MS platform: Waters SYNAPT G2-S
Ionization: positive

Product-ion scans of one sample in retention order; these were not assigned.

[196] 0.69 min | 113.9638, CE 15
|m/z|相対強度|
|-----|-----|
|70.592|100.0|
|73.774|77.9|
|89.769|65.5|
|110.116|86.2|

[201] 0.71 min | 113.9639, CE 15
|m/z|相対強度|
|-----|-----|
|60.264|45.4|
|61.232|50.2|
|64.509|73.1|
|69.095|45.4|
|104.973|100.0|

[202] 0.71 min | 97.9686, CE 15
|m/z|相対強度|
|-----|-----|
|59.699|100.0|

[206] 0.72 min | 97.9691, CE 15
|m/z|相対強度|
|-----|-----|
|55.867|70.4|
|69.939|81.5|
|81.064|100.0|
|88.906|83.7|

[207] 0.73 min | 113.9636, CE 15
|m/z|相対強度|
|-----|-----|
|72.937|100.0|

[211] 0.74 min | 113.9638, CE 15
|m/z|相対強度|
|-----|-----|
|53.007|100.0|
|66.394|62.1|
|75.243|62.9|
|96.443|66.7|
|101.617|85.2|

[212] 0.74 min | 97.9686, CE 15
|m/z|相対強度|
|-----|-----|
|51.623|100.0|

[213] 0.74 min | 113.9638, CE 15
|m/z|相対強度|
|-----|-----|
|99.827|73.1|
|110.287|100.0|

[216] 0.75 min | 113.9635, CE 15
|m/z|相対強度|
|-----|-----|
|75.999|51.6|
|86.027|18.3|
|94.069|100.0|
|98.963|34.4|

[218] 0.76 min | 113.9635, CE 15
|m/z|相対強度|
|-----|-----|
|57.495|100.0|

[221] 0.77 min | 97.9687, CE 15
|m/z|相対強度|
|-----|-----|
|52.171|100.0|
|60.648|75.0|
|69.829|43.8|

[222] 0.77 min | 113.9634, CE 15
|m/z|相対強度|
|-----|-----|
|56.998|100.0|

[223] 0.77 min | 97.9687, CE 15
|m/z|相対強度|
|-----|-----|
|70.812|100.0|

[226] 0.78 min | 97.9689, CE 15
|m/z|相対強度|
|-----|-----|
|54.542|46.9|
|69.440|68.8|
|72.070|100.0|
|89.968|77.1|
|91.070|46.9|

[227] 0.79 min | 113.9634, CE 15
|m/z|相対強度|
|-----|-----|
|72.935|100.0|
|85.978|64.0|

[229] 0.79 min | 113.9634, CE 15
|m/z|相対強度|
|-----|-----|
|72.936|100.0|

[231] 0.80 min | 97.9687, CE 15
|m/z|相対強度|
|-----|-----|
|58.573|100.0|
|75.291|64.1|
|82.288|51.3|
|93.269|38.5|

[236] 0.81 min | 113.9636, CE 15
|m/z|相対強度|
|-----|-----|
|80.644|47.0|
|91.538|59.5|
|113.963|100.0|

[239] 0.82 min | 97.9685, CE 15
|m/z|相対強度|
|-----|-----|
|51.611|100.0|

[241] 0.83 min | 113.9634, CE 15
|m/z|相対強度|
|-----|-----|
|73.959|61.5|
|80.069|53.9|
|85.985|64.6|
|97.057|100.0|
|102.065|61.5|

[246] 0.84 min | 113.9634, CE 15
|m/z|相対強度|
|-----|-----|
|64.017|100.0|
|81.970|73.9|
|87.054|42.8|
|106.917|62.8|

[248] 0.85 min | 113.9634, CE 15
|m/z|相対強度|
|-----|-----|
|68.511|100.0|

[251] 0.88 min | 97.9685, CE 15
|m/z|相対強度|
|-----|-----|
|53.672|52.8|
|59.424|36.8|
|64.168|28.1|
|68.530|32.7|
|72.764|100.0|
|72.938|37.5|
|81.082|27.3|
|81.466|40.3|
|92.763|46.9|

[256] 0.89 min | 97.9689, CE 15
|m/z|相対強度|
|-----|-----|
|55.649|53.9|
|77.123|100.0|
|77.547|57.7|

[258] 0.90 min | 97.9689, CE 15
|m/z|相対強度|
|-----|-----|
|66.841|100.0|

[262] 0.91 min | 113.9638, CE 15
|m/z|相対強度|
|-----|-----|
|72.938|51.7|
|75.743|72.0|
|97.887|100.0|

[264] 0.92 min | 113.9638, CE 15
|m/z|相対強度|
|-----|-----|
|72.938|100.0|

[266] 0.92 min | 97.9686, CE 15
|m/z|相対強度|
|-----|-----|
|55.994|100.0|

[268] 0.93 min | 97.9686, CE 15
|m/z|相対強度|
|-----|-----|
|58.750|100.0|

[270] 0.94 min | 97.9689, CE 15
|m/z|相対強度|
|-----|-----|
|67.261|73.7|
|67.528|100.0|
|79.764|100.0|

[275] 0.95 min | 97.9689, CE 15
|m/z|相対強度|
|-----|-----|
|50.769|100.0|
|54.559|92.3|
|62.232|38.5|
|72.646|44.2|
|77.807|53.9|

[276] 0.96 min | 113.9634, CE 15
|m/z|相対強度|
|-----|-----|
|72.937|100.0|

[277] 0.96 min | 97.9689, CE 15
|m/z|相対強度|
|-----|-----|
|57.551|100.0|

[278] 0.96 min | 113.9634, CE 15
|m/z|相対強度|
|-----|-----|
|72.933|100.0|

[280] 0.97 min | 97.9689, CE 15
|m/z|相対強度|
|-----|-----|
|72.381|84.2|
|79.287|100.0|

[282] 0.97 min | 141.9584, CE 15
|m/z|相対強度|
|-----|-----|
|98.961|100.0|

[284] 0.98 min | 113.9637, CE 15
|m/z|相対強度|
|-----|-----|
|72.936|100.0|

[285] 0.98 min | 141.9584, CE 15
|m/z|相対強度|
|-----|-----|
|100.958|100.0|
|129.069|87.7|

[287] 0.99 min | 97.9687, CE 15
|m/z|相対強度|
|-----|-----|
|58.673|92.4|
|59.872|45.3|
|60.584|30.2|
|66.988|30.2|
|77.964|28.3|
|78.722|86.8|
|84.800|100.0|
|87.221|54.7|

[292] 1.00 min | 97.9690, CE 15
|m/z|相対強度|
|-----|-----|
|62.180|65.5|
|75.654|100.0|

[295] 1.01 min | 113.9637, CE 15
|m/z|相対強度|
|-----|-----|
|83.231|62.2|
|102.341|100.0|

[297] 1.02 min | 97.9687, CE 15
|m/z|相対強度|
|-----|-----|
|53.102|73.3|
|75.749|56.7|
|93.892|100.0|

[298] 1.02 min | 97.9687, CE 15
|m/z|相対強度|
|-----|-----|
|51.257|100.0|
|54.971|38.9|

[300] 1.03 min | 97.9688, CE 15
|m/z|相対強度|
|-----|-----|
|52.099|22.6|
|52.670|43.6|
|61.553|29.0|
|69.654|56.4|
|82.208|32.3|
|83.882|100.0|
|87.159|38.7|

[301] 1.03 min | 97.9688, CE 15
|m/z|相対強度|
|-----|-----|
|63.704|100.0|

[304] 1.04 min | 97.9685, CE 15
|m/z|相対強度|
|-----|-----|
|53.685|58.0|
|54.428|100.0|
|61.720|74.0|
|71.182|42.0|
|75.439|90.0|
|78.542|52.0|

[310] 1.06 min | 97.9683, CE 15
|m/z|相対強度|
|-----|-----|
|52.542|96.4|
|52.632|92.9|
|65.217|60.7|
|73.227|95.3|
|76.482|75.0|
|91.578|100.0|

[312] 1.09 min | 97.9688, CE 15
|m/z|相対強度|
|-----|-----|
|52.844|10.2|
|64.995|38.8|
|79.488|100.0|
|81.748|15.6|
|85.111|14.3|
|85.661|18.4|

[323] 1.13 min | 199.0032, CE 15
|m/z|相対強度|
|-----|-----|
|130.968|100.0|
|132.963|57.8|
|137.060|39.1|
|146.895|48.4|
|161.925|40.6|
|166.059|89.1|
|170.933|50.0|
|178.214|79.7|
|184.236|59.4|
|199.001|70.3|

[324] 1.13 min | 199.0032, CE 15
|m/z|相対強度|
|-----|-----|
|115.978|24.0|
|130.966|100.0|
|131.963|25.0|
|131.972|23.0|
|132.963|34.4|
|132.969|37.6|
|197.177|16.0|

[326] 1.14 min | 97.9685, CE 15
|m/z|相対強度|
|-----|-----|
|62.837|56.7|
|69.846|60.0|
|74.348|27.5|
|81.649|33.3|
|96.458|100.0|

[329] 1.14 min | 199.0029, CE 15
|m/z|相対強度|
|-----|-----|
|74.971|43.8|
|91.110|13.5|
|94.029|32.2|
|97.943|13.5|
|130.966|100.0|
|131.969|26.3|
|151.923|9.9|
|176.899|13.5|
|179.083|25.7|
|183.054|22.2|

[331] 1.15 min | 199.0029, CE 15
|m/z|相対強度|
|-----|-----|
|78.984|15.0|
|114.959|49.3|
|120.957|31.2|
|130.966|100.0|
|132.964|84.5|
|133.967|19.1|
|140.960|26.2|
|199.006|58.3|

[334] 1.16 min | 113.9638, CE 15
|m/z|相対強度|
|-----|-----|
|54.815|45.5|
|55.000|100.0|
|59.884|38.2|
|60.861|34.5|
|64.746|49.1|
|79.184|52.7|
|90.857|45.5|

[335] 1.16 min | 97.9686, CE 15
|m/z|相対強度|
|-----|-----|
|51.993|100.0|
|76.793|54.3|

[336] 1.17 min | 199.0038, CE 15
|m/z|相対強度|
|-----|-----|
|72.043|11.9|
|74.105|11.2|
|75.059|16.8|
|116.924|17.5|
|130.965|100.0|
|132.965|92.3|
|137.162|14.0|

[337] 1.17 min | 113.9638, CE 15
|m/z|相対強度|
|-----|-----|
|72.936|100.0|

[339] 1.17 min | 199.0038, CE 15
|m/z|相対強度|
|-----|-----|
|93.974|11.0|
|123.005|19.1|
|124.969|12.5|
|130.963|44.5|
|130.968|87.4|
|132.966|100.0|
|134.891|19.1|
|150.978|25.7|

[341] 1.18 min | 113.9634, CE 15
|m/z|相対強度|
|-----|-----|
|69.219|100.0|
|89.298|90.3|

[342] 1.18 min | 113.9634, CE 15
|m/z|相対強度|
|-----|-----|
|70.691|100.0|
|79.498|33.7|
|102.507|21.4|

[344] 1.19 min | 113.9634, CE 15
|m/z|相対強度|
|-----|-----|
|55.838|100.0|
|60.565|52.0|
|63.957|41.3|
|64.192|41.3|
|70.616|60.9|
|77.786|39.2|
|82.179|63.1|
|93.223|80.4|
|97.859|60.9|
|106.527|67.4|

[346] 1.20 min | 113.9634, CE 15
|m/z|相対強度|
|-----|-----|
|72.872|100.0|

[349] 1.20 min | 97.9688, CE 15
|m/z|相対強度|
|-----|-----|
|54.197|82.5|
|58.404|100.0|

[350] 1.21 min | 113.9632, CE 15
|m/z|相対強度|
|-----|-----|
|60.255|100.0|

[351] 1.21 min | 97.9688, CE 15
|m/z|相対強度|
|-----|-----|
|86.963|100.0|

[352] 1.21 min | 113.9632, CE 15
|m/z|相対強度|
|-----|-----|
|90.970|100.0|

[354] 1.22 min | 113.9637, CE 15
|m/z|相対強度|
|-----|-----|
|60.300|38.0|
|71.580|44.0|
|82.056|28.0|
|82.827|32.0|
|95.523|100.0|
|105.941|30.0|

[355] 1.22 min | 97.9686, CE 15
|m/z|相対強度|
|-----|-----|
|95.403|100.0|

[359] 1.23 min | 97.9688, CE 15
|m/z|相対強度|
|-----|-----|
|65.432|100.0|
|84.678|37.0|

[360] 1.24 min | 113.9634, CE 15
|m/z|相対強度|
|-----|-----|
|50.269|100.0|
|101.750|66.2|

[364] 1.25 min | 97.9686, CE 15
|m/z|相対強度|
|-----|-----|
|52.012|62.9|
|53.123|100.0|
|57.033|25.9|
|64.680|51.9|
|74.383|36.5|

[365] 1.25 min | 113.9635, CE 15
|m/z|相対強度|
|-----|-----|
|109.720|100.0|

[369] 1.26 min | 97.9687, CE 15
|m/z|相対強度|
|-----|-----|
|60.410|58.3|
|74.574|100.0|

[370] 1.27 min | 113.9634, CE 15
|m/z|相対強度|
|-----|-----|
|71.381|100.0|
|98.473|72.9|

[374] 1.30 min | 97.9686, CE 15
|m/z|相対強度|
|-----|-----|
|85.128|100.0|

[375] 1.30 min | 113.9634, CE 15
|m/z|相対強度|
|-----|-----|
|88.866|100.0|

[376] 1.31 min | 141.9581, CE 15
|m/z|相対強度|
|-----|-----|
|97.969|100.0|
|100.956|41.9|

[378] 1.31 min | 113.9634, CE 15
|m/z|相対強度|
|-----|-----|
|113.964|100.0|

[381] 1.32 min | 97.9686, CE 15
|m/z|相対強度|
|-----|-----|
|83.449|81.8|
|92.313|100.0|

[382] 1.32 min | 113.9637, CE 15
|m/z|相対強度|
|-----|-----|
|72.937|68.0|
|73.204|100.0|

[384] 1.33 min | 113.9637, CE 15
|m/z|相対強度|
|-----|-----|
|112.819|100.0|
|113.963|63.0|

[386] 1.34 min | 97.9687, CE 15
|m/z|相対強度|
|-----|-----|
|52.684|100.0|
|86.715|52.7|

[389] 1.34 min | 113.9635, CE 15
|m/z|相対強度|
|-----|-----|
|72.938|100.0|

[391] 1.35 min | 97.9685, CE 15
|m/z|相対強度|
|-----|-----|
|51.348|31.9|
|62.825|38.3|
|67.611|100.0|
|67.725|41.5|
|68.095|44.7|
|83.337|85.1|

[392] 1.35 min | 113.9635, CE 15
|m/z|相対強度|
|-----|-----|
|72.939|100.0|
|74.734|40.5|
|86.262|33.3|

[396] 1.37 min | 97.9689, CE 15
|m/z|相対強度|
|-----|-----|
|69.365|100.0|
|70.412|54.6|
|75.768|35.8|
|81.644|56.6|

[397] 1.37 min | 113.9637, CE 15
|m/z|相対強度|
|-----|-----|
|61.630|33.3|
|63.377|100.0|

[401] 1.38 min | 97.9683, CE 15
|m/z|相対強度|
|-----|-----|
|52.401|60.6|
|91.933|100.0|

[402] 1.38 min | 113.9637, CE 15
|m/z|相対強度|
|-----|-----|
|113.966|100.0|

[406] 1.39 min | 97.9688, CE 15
|m/z|相対強度|
|-----|-----|
|51.030|31.9|
|55.761|68.1|
|58.645|31.9|
|84.408|74.5|
|87.940|42.6|
|92.758|100.0|
|93.372|46.8|

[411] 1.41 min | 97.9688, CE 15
|m/z|相対強度|
|-----|-----|
|50.376|86.2|
|72.660|48.3|
|92.719|100.0|
|93.796|55.2|

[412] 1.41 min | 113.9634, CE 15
|m/z|相対強度|
|-----|-----|
|73.669|100.0|
|73.937|24.0|
|87.577|21.6|
|97.968|11.2|

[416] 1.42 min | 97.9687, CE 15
|m/z|相対強度|
|-----|-----|
|58.176|70.8|
|75.627|21.4|
|77.887|100.0|
|88.705|23.3|

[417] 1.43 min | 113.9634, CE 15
|m/z|相対強度|
|-----|-----|
|104.415|19.4|
|108.272|100.0|

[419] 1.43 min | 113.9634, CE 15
|m/z|相対強度|
|-----|-----|
|98.962|100.0|

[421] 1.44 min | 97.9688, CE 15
|m/z|相対強度|
|-----|-----|
|55.571|21.5|
|64.127|26.9|
|83.345|100.0|

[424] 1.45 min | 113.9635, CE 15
|m/z|相対強度|
|-----|-----|
|113.023|100.0|

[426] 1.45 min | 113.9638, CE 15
|m/z|相対強度|
|-----|-----|
|59.930|90.0|
|61.426|75.0|
|71.721|100.0|
|74.141|50.0|
|78.899|47.5|
|81.160|72.5|
|88.122|41.9|
|92.532|39.2|

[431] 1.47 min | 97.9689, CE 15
|m/z|相対強度|
|-----|-----|
|57.227|87.3|
|61.923|40.4|
|65.893|31.7|
|84.621|54.6|
|85.488|46.8|
|97.966|100.0|

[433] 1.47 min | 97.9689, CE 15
|m/z|相対強度|
|-----|-----|
|80.691|100.0|

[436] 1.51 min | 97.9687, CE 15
|m/z|相対強度|
|-----|-----|
|74.529|100.0|

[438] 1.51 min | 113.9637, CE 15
|m/z|相対強度|
|-----|-----|
|72.939|100.0|

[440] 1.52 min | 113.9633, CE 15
|m/z|相対強度|
|-----|-----|
|50.843|66.3|
|67.120|92.9|
|91.463|59.6|
|100.446|41.7|
|111.538|100.0|
|113.963|59.6|

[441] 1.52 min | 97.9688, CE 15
|m/z|相対強度|
|-----|-----|
|59.471|100.0|

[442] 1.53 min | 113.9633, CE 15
|m/z|相対強度|
|-----|-----|
|96.273|100.0|

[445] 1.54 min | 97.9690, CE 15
|m/z|相対強度|
|-----|-----|
|50.757|100.0|
|55.588|53.3|
|68.465|44.0|
|69.285|39.2|
|89.403|42.2|

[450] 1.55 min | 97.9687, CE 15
|m/z|相対強度|
|-----|-----|
|53.855|69.0|
|54.384|86.2|
|83.076|99.9|
|90.641|100.0|

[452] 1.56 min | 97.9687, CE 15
|m/z|相対強度|
|-----|-----|
|92.419|100.0|

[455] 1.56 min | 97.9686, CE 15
|m/z|相対強度|
|-----|-----|
|52.413|81.0|
|66.251|100.0|

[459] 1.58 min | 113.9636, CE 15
|m/z|相対強度|
|-----|-----|
|54.167|43.5|
|58.858|50.0|
|66.744|100.0|
|68.326|33.9|

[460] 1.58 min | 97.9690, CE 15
|m/z|相対強度|
|-----|-----|
|53.668|100.0|

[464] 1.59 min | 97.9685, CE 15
|m/z|相対強度|
|-----|-----|
|59.900|97.3|
|62.802|83.8|
|78.434|40.6|
|78.867|89.2|
|88.811|100.0|
|92.419|94.6|

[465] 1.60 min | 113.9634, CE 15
|m/z|相対強度|
|-----|-----|
|94.222|100.0|

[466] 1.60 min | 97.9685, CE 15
|m/z|相対強度|
|-----|-----|
|72.792|100.0|

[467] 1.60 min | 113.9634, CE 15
|m/z|相対強度|
|-----|-----|
|72.938|100.0|

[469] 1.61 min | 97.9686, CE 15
|m/z|相対強度|
|-----|-----|
|53.020|90.0|
|64.957|93.3|
|90.103|100.0|

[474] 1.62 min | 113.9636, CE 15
|m/z|相対強度|
|-----|-----|
|71.047|100.0|
|88.671|97.1|
|102.649|94.3|

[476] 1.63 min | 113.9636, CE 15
|m/z|相対強度|
|-----|-----|
|74.095|100.0|
